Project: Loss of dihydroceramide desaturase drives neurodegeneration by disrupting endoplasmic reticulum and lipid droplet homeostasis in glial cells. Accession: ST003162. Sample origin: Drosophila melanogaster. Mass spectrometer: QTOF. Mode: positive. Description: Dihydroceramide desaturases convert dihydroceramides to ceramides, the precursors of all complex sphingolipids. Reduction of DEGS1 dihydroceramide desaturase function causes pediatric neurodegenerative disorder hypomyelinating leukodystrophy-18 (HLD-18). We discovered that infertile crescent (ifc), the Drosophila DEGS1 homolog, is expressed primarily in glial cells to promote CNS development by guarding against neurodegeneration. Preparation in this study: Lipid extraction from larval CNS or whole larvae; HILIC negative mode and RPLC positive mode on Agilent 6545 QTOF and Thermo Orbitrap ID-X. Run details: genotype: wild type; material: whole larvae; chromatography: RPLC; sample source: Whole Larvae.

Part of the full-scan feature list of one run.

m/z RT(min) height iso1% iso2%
205.086 3.98 1.4e3 - -
532.384 3.99 8.6e3 34 10
311.258 3.99 1.5e3 - -
474.260 4.00 1.8e3 - -
144.982 4.00 1.9e3 - -
142.118 4.05 2.1e3 - -
341.226 4.05 1.3e3 - -
488.358 4.07 8.0e3 - -
489.362 4.10 2.6e3 - -
370.260 4.10 2.9e3 27 -
770.804 4.10 2.7e3 - -
572.861 4.13 4.4e3 - -
444.332 4.15 7.8e3 36 8
502.317 4.15 1.6e3 46 -
555.293 4.19 7.4e3 28 10
478.293 4.19 5.8e3 33 -
369.257 4.19 5.0e3 - -
573.303 4.19 2.9e3 37 -
595.284 4.21 1.9e3 55 -
400.306 4.22 4.9e3 32 -
339.290 4.24 8.4e3 - -
599.319 4.24 7.1e3 29 -
482.324 4.24 6.5e3 31 10
581.309 4.24 5.7e3 42 8
105.954 4.24 5.4e3 - -
621.301 4.24 3.4e3 39 -
502.347 4.24 1.5e3 - -
398.327 4.26 6.4e3 - -
354.245 4.26 1.4e3 - -
340.294 4.27 3.2e3 14 -
356.283 4.27 2.8e3 - -
542.321 4.27 1.7e3 - -
371.198 4.28 5.4e3 25 -
368.261 4.28 1.5e3 - -
524.298 4.29 8.0e3 25 9
508.340 4.29 1.5e3 - -
474.146 4.29 1.4e3 - -
239.967 4.29 2.3e3 - -
227.207 4.29 1.5e3 - -
412.342 4.32 4.1e3 - -
397.292 4.32 2.7e3 - -
357.298 4.32 1.9e3 - -
417.332 4.33 3.7e3 28 -
411.251 4.33 3.4e3 28 -
480.336 4.33 2.6e3 54 -
942.635 4.33 1.4e3 61 -
355.284 4.34 4.6e3 - -
373.296 4.34 4.4e3 31 -
460.400 4.34 1.7e3 38 -
390.322 4.35 4.6e3 30 -
474.415 4.35 4.1e3 - -
412.865 4.35 2.0e3 - -
281.249 4.36 1.6e3 - -
113.080 4.36 1.4e3 - -
458.323 4.38 2.9e3 54 -
471.379 4.39 4.0e3 33 -
457.363 4.39 2.6e3 - -
443.347 4.39 1.6e3 - -
93.039 4.39 1.5e3 - -
485.395 4.39 9.8e3 36 7
898.609 4.40 3.4e3 59 19
413.349 4.40 1.4e3 - -
428.312 4.41 5.4e3 - -
330.337 4.41 2.0e3 29 -
148.061 4.41 1.8e3 - -
102.056 4.41 1.4e3 - -
94.040 4.43 1.7e3 - -
399.329 4.44 1.9e3 - -
854.583 4.45 8.0e3 46 16
436.813 4.45 1.4e3 40 -
591.284 4.47 3.0e3 32 -
569.302 4.48 5.5e3 29 12
436.310 4.48 2.7e3 - -
394.306 4.49 3.9e3 - -
136.075 4.53 1.4e3 - -
392.280 4.55 2.0e3 34 -
389.112 4.56 8.0e3 39 28
223.064 4.56 5.6e3 26 17
411.094 4.56 4.4e3 37 26
427.068 4.56 2.8e3 34 37
371.102 4.56 2.2e3 36 25
149.045 4.56 2.1e3 - -
326.378 4.57 5.2e3 - -
297.082 4.57 4.7e3 - -
207.033 4.57 3.5e3 20 12
298.084 4.57 2.1e3 - -
281.051 4.57 1.8e3 - -
600.322 4.57 1.4e3 - -
304.300 4.57 1.4e3 - -
302.305 4.58 2.0e3 - -
581.308 4.59 1.0e4 35 7
372.275 4.59 3.0e3 - -
339.289 4.59 1.4e3 - -
599.319 4.60 4.3e3 - -
621.300 4.60 2.5e3 - -
395.273 4.61 5.3e3 31 -
390.321 4.61 1.6e3 32 -
355.283 4.62 1.5e3 - -
373.291 4.62 1.5e3 - -
394.257 4.63 2.5e3 - -
524.298 4.63 9.6e3 34 6
508.340 4.64 2.8e3 31 -
482.404 4.70 1.4e3 47 -
473.467 4.70 1.4e3 - -
439.213 4.71 1.6e3 - -
511.450 4.71 1.5e3 43 -
372.347 4.72 3.2e3 34 -
394.330 4.73 2.0e3 - -
489.227 4.76 8.9e3 38 9
590.347 4.76 6.4e3 43 15
562.316 4.76 1.6e3 46 -
576.332 4.77 6.5e3 41 12
506.254 4.78 6.9e3 37 7
474.415 4.81 1.8e3 36 -
424.343 4.82 3.7e3 - -
411.251 4.82 1.9e3 38 -
390.883 4.82 1.8e3 - -
395.276 4.83 7.4e3 25 -
341.269 4.83 3.7e3 35 -
390.322 4.83 3.1e3 29 -
373.295 4.83 2.0e3 - -
355.284 4.83 1.9e3 37 -
595.318 4.83 2.0e3 44 -
110.009 4.84 3.4e3 - -
372.275 4.84 1.6e3 - -
84.960 4.85 3.0e3 - -
85.028 4.86 1.6e3 - -
394.258 4.86 1.4e3 - -
792.784 4.88 1.7e3 - -
85.076 4.92 2.5e3 - -
441.189 4.94 1.4e3 - -
410.290 4.95 7.5e3 29 -
511.410 4.95 1.4e3 - -
432.272 4.96 5.0e3 29 -
448.247 4.96 2.6e3 36 14
461.304 4.96 1.7e3 43 -
483.287 4.96 1.4e3 - -
504.353 4.97 2.6e3 - -
420.323 5.01 2.0e3 27 -
357.348 5.02 1.4e3 - -
296.294 5.02 1.7e3 - -
399.359 5.03 9.8e3 - -
372.348 5.03 5.2e3 41 -
332.964 5.03 2.4e3 - -
360.362 5.04 1.4e3 30 -
454.293 5.07 4.2e3 31 -
272.259 5.07 2.7e3 - -
266.244 5.09 3.5e3 20 -
453.229 5.13 2.1e3 - -
342.336 5.15 1.7e3 - -
504.360 5.17 1.9e3 - -
694.284 5.18 1.6e3 - -
408.324 5.20 1.8e3 36 -
518.322 5.21 4.2e3 38 -
408.322 5.21 2.0e3 33 -
184.073 5.22 1.9e3 - -
463.303 5.23 1.9e3 25 -
544.337 5.23 1.4e3 - -
441.325 5.23 1.3e3 46 -
429.367 5.25 2.5e3 - -
367.285 5.27 1.5e3 35 -
414.322 5.31 9.8e3 27 6
736.520 5.31 1.4e3 - -
397.296 5.32 1.6e3 - -
419.277 5.32 2.2e3 - -
434.846 5.34 2.0e3 - -
439.389 5.35 1.5e3 - -
127.073 5.36 4.2e3 - -
370.295 5.40 3.5e3 31 -
692.494 5.41 1.8e3 - -
228.232 5.44 2.4e3 - -
398.365 5.45 2.4e3 - -
314.270 5.45 1.5e3 - -
648.468 5.46 1.4e3 - -
68.982 5.46 1.4e3 - -
476.275 5.48 4.2e3 24 -
652.238 5.48 2.6e3 30 -
630.257 5.50 1.5e3 - -
313.274 5.51 2.0e3 - -
674.218 5.51 1.6e3 27 -
414.358 5.51 6.9e3 37 -
368.353 5.55 2.0e3 - -
339.290 5.56 2.5e3 - -
439.389 5.58 1.5e3 33 -
604.442 5.61 1.3e3 - -
544.338 5.63 2.2e3 33 -
298.274 5.63 1.8e3 - -
594.841 5.68 3.4e3 - -
360.363 5.69 3.7e3 28 -
509.302 5.69 1.7e3 36 -
487.320 5.70 1.8e3 - -
496.421 5.71 1.6e3 41 -
540.447 5.74 1.6e3 - -
502.317 5.79 1.8e3 - -
600.468 5.79 1.7e3 29 -
240.229 5.86 1.5e3 - -
414.358 5.88 5.5e3 31 -
556.442 5.90 1.9e3 39 -
487.411 5.91 2.0e3 37 -
408.272 5.92 9.5e3 22 -
424.246 5.92 3.8e3 - -
397.379 5.95 2.3e3 - -
510.355 5.95 1.8e3 - -
339.290 5.95 1.6e3 - -
678.252 5.96 2.1e3 30 -
123.090 5.96 1.7e3 - -
505.328 6.00 2.7e3 - -
104.062 6.00 1.6e3 - -
614.391 6.01 3.2e3 42 -
512.416 6.01 2.2e3 35 -
254.248 6.01 1.5e3 - -
171.102 6.02 6.2e3 11 -
91.054 6.02 3.9e3 - -
57.070 6.02 1.8e3 - -
351.181 6.02 1.6e3 - -
133.101 6.03 8.5e3 12 -
149.096 6.03 6.1e3 - -
625.396 6.03 3.1e3 43 24
528.314 6.03 2.1e3 - -
153.092 6.03 1.5e3 - -
319.191 6.04 1.4e3 36 -
605.332 6.04 1.4e3 42 -
468.389 6.13 2.9e3 33 -
453.228 6.15 1.8e3 - -
266.244 6.19 2.5e3 - -
369.257 6.19 3.2e3 - -
240.229 6.19 1.7e3 - -
439.213 6.23 1.6e3 - -
424.363 6.24 3.1e3 33 -
426.358 6.31 3.3e3 - -
380.337 6.37 2.9e3 - -
113.078 6.37 1.4e3 - -
84.045 6.44 1.4e3 - -
513.426 6.45 2.6e3 36 -
450.261 6.46 4.7e3 29 13
355.242 6.47 2.4e3 - -
336.319 6.48 2.4e3 - -
456.343 6.48 1.3e3 - -
114.091 6.50 2.3e3 - -
358.368 6.52 1.7e3 30 -
576.321 6.54 1.9e3 33 -
506.243 6.54 1.4e3 - -
590.337 6.55 5.0e3 31 -
597.333 6.58 3.3e3 39 -
275.260 6.59 1.8e3 - -
312.363 6.60 4.2e3 25 -
548.300 6.63 4.7e3 38 12
618.378 6.65 5.1e3 50 -
383.363 6.65 1.5e3 - -
632.394 6.66 6.0e3 44 12
531.274 6.66 4.5e3 42 -
352.321 6.72 1.7e3 - -
480.157 6.75 5.0e3 48 29
223.064 6.75 4.3e3 - -
297.082 6.75 3.9e3 31 18
485.112 6.75 3.4e3 - -
501.086 6.75 2.3e3 40 50
281.051 6.75 2.2e3 - -
445.120 6.76 2.5e3 - -
570.458 6.76 1.5e3 - -
371.101 6.77 3.3e3 - -
487.111 6.77 1.4e3 - -
207.033 6.78 1.8e3 23 -
486.113 6.78 1.4e3 - -
446.121 6.78 1.4e3 - -
510.436 6.80 1.3e3 - -
369.384 6.82 2.8e3 24 -
266.244 6.83 2.8e3 - -
526.431 6.85 1.5e3 - -
241.222 6.87 3.2e3 - -
614.483 6.92 2.2e3 43 -
266.928 6.93 1.4e3 - -
645.330 6.93 1.4e3 - -
623.349 6.93 2.5e3 - -
123.090 6.96 1.6e3 - -
369.257 7.03 3.1e3 - -
570.458 7.03 2.7e3 32 -
227.206 7.07 1.5e3 - -
239.225 7.09 9.3e3 - -
113.080 7.12 1.3e3 - -
526.431 7.14 3.6e3 32 -
317.241 7.14 1.9e3 - -
57.070 7.16 1.7e3 - -
616.822 7.17 2.3e3 - -
576.440 7.17 1.5e3 - -
489.336 7.19 6.8e3 47 16
359.273 7.19 3.4e3 24 -
527.291 7.19 2.9e3 31 23
590.456 7.20 2.9e3 49 -
400.379 7.21 3.5e3 33 -
123.091 7.22 1.9e3 - -
602.433 7.25 3.7e3 45 -
453.229 7.25 2.3e3 - -
482.405 7.27 4.2e3 35 -
408.293 7.28 1.4e3 - -
385.379 7.29 2.1e3 39 -
455.392 7.31 1.4e3 - -
427.389 7.34 1.7e3 - -
454.389 7.35 4.0e3 - -
225.209 7.37 4.1e3 - -
472.399 7.40 1.7e3 35 -
300.290 7.41 3.0e3 26 -
123.089 7.41 1.4e3 - -
438.379 7.41 3.8e3 32 -
439.213 7.48 1.9e3 - -
524.371 7.52 8.2e3 27 -
394.353 7.55 3.2e3 - -
804.604 7.58 1.4e3 - -
385.289 7.59 1.4e3 - -
695.363 7.60 3.6e3 - -
710.395 7.61 9.9e3 42 12
696.379 7.61 6.3e3 36 12
537.333 7.61 4.7e3 31 -
616.471 7.61 1.4e3 - -
515.352 7.61 2.8e3 47 -
674.463 7.62 2.7e3 51 -
679.418 7.63 1.4e3 49 -
442.389 7.70 4.7e3 31 -
350.327 7.70 2.1e3 - -
240.229 7.71 1.7e3 - -
427.305 7.80 5.0e3 31 -
716.552 7.80 1.9e3 55 -
563.265 7.81 4.4e3 45 -
342.312 7.81 1.5e3 - -
456.830 7.81 1.5e3 - -
659.287 7.81 1.5e3 - -
280.264 7.83 4.3e3 - -
170.118 7.83 1.8e3 - -
422.348 7.83 1.5e3 - -
201.103 7.84 3.3e3 - -
283.283 7.84 1.9e3 - -
276.196 7.84 1.8e3 - -
403.233 7.85 5.6e3 23 7
490.338 7.85 2.0e3 - -
129.102 7.85 1.6e3 - -
296.259 7.85 4.5e3 - -
320.256 7.86 2.0e3 - -
288.290 7.86 1.7e3 - -
354.336 7.87 2.3e3 - -
256.264 7.88 4.1e3 22 -
288.912 7.88 2.0e3 - -
113.080 7.88 1.7e3 - -
440.410 7.90 7.0e3 31 -
343.147 7.90 1.8e3 - -
482.324 7.90 4.0e3 - -
672.525 7.90 2.2e3 50 -
214.919 7.97 1.9e3 - -
326.305 7.97 1.5e3 - -
439.213 8.02 1.7e3 - -
628.499 8.03 3.3e3 41 -
239.225 8.05 8.9e3 - -
241.222 8.10 3.3e3 - -
266.244 8.10 2.7e3 - -
843.585 8.12 1.6e3 71 -
453.228 8.14 1.9e3 - -
585.477 8.15 1.3e3 - -
553.726 8.16 1.4e3 72 -
821.571 8.17 2.1e3 98 -
584.473 8.18 4.7e3 - -
541.367 8.19 1.7e3 - -
355.242 8.21 1.8e3 - -
369.257 8.22 2.6e3 24 -
563.349 8.22 2.4e3 40 -
399.326 8.23 1.9e3 - -
799.559 8.24 2.7e3 102 -
227.206 8.24 1.9e3 - -
539.051 8.24 1.8e3 87 -
240.228 8.24 1.7e3 - -
236.903 8.27 1.5e3 - -
414.322 8.29 3.9e3 26 -
540.447 8.29 5.5e3 33 -
354.336 8.29 1.7e3 - -
524.376 8.29 1.4e3 - -
777.545 8.30 3.7e3 99 -
436.303 8.31 1.7e3 34 -
524.709 8.32 1.9e3 - -
400.380 8.38 1.4e3 - -
755.532 8.39 4.9e3 82 -
509.700 8.39 1.9e3 82 -
225.209 8.42 3.9e3 22 -
282.279 8.43 8.2e3 23 -
455.457 8.43 1.8e3 36 -
439.213 8.43 1.4e3 - -
733.519 8.44 6.2e3 85 -
266.244 8.44 2.2e3 - -
354.337 8.44 2.1e3 35 -
496.421 8.45 5.0e3 - -
497.424 8.48 1.6e3 - -
638.804 8.49 1.7e3 - -
82.913 8.49 1.6e3 - -
123.090 8.51 2.3e3 - -
711.506 8.52 8.5e3 76 -
318.241 8.55 1.9e3 - -
415.235 8.56 1.8e3 - -
573.193 8.57 2.4e3 31 -
728.605 8.57 1.7e3 32 -
567.176 8.57 1.7e3 - -
707.503 8.58 6.6e3 44 18
313.274 8.58 2.8e3 33 -
320.256 8.58 2.1e3 - -
